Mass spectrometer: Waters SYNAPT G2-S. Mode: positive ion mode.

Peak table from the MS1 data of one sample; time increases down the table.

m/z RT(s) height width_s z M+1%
826.614 779 4.4e2 8 - -
668.618 780 6.9e3 6 1 42
909.707 780 1.8e3 10 1 31
838.661 780 1.2e3 9 1 50
688.490 780 8.7e2 11 - -
839.288 780 5.2e2 35 - -
638.484 780 4.6e2 5 - -
517.333 780 4.3e2 29 - -
846.754 780 4.0e2 14 - -
733.538 780 4.0e2 11 - -
914.672 780 3.9e2 19 - -
688.473 780 3.8e2 4 - -
795.727 780 3.7e2 10 - -
788.591 780 3.6e2 18 - -
512.379 780 3.2e2 13 - -
864.677 781 2.0e3 6 1 44
898.772 781 5.8e2 16 - -
776.536 781 5.8e2 21 - -
240.233 781 5.7e2 38 - -
714.585 781 5.2e2 12 1 70
335.168 781 4.6e2 23 - -
621.366 781 4.5e2 12 - -
561.360 781 3.6e2 5 - -
1008.793 781 3.6e2 11 - -
583.405 781 3.6e2 10 - -
865.674 782 1.1e3 6 1 34
172.095 782 6.8e2 5 - -
187.145 782 3.6e2 28 - -
423.219 782 3.5e2 5 - -
473.308 782 3.3e2 15 - -
273.168 782 3.3e2 4 - -
150.113 783 9.9e2 4 - -
665.390 783 3.9e2 17 - -
255.220 784 4.1e3 4 - -
124.087 784 1.7e3 7 - -
131.064 784 1.0e3 6 - -
122.072 784 8.5e2 3 - -
194.118 784 8.4e2 5 - -
439.194 784 5.0e2 16 - -
297.145 785 6.9e2 4 - -
247.167 785 6.1e2 4 - -
230.140 785 5.7e2 6 - -
103.956 786 4.6e2 3 - -
144.992 787 4.0e3 8 - -
1097.716 789 6.5e3 7 - -
1101.307 789 6.4e3 7 - -
1100.425 789 6.3e3 6 1 93
1101.782 789 4.4e3 7 - -
1101.659 789 4.1e3 7 - -
1100.782 789 3.5e3 6 - -
1101.249 789 3.4e3 7 - -
1100.364 789 3.3e3 7 - -
1181.901 789 2.9e3 8 - -
1101.021 790 6.7e3 6 - -
1181.830 790 6.5e3 6 - -
1112.317 790 6.4e3 7 - -
1100.544 790 6.2e3 6 - -
1101.370 793 5.2e3 7 - -
1097.661 793 5.0e3 7 - -
1170.078 793 3.3e3 8 - -
1112.377 793 3.1e3 6 - -
141.959 793 2.9e3 22 - -
116.975 793 2.6e3 16 - -
113.964 794 4.7e3 23 - -
214.918 795 1.5e3 11 - -
125.987 798 7.8e2 15 - -
260.890 798 5.4e2 5 - -
171.150 799 3.9e2 7 - -
115.965 800 5.6e2 10 - -
263.889 800 3.6e2 10 - -
258.888 802 5.4e2 14 - -
347.817 802 5.1e2 8 - -
392.815 802 4.1e2 16 - -
116.951 803 4.4e2 42 - -
102.013 803 3.7e2 13 - -
126.972 803 3.7e2 17 - -
247.893 805 5.2e2 14 - -
173.984 805 4.9e2 9 - -
130.967 805 3.8e2 15 - -
137.988 806 1.3e3 23 1 15
276.885 806 5.1e2 10 - -
112.956 806 4.2e2 29 - -
201.888 806 4.0e2 20 - -
275.887 806 3.8e2 21 - -
258.884 806 3.8e2 11 - -
117.935 810 4.5e2 20 - -
237.935 810 3.4e2 14 - -
159.957 812 1.4e3 36 - -
209.939 813 4.6e2 25 - -
158.962 814 3.7e2 23 - -
195.913 815 5.7e2 32 - -
103.008 815 3.9e2 13 - -
171.149 818 3.3e2 9 - -
115.967 819 3.8e2 25 - -
127.039 821 3.7e2 14 - -
277.890 823 3.5e2 5 - -
209.939 837 3.3e2 5 - -
158.003 849 3.3e2 4 - -
116.976 885 6.7e2 14 - -
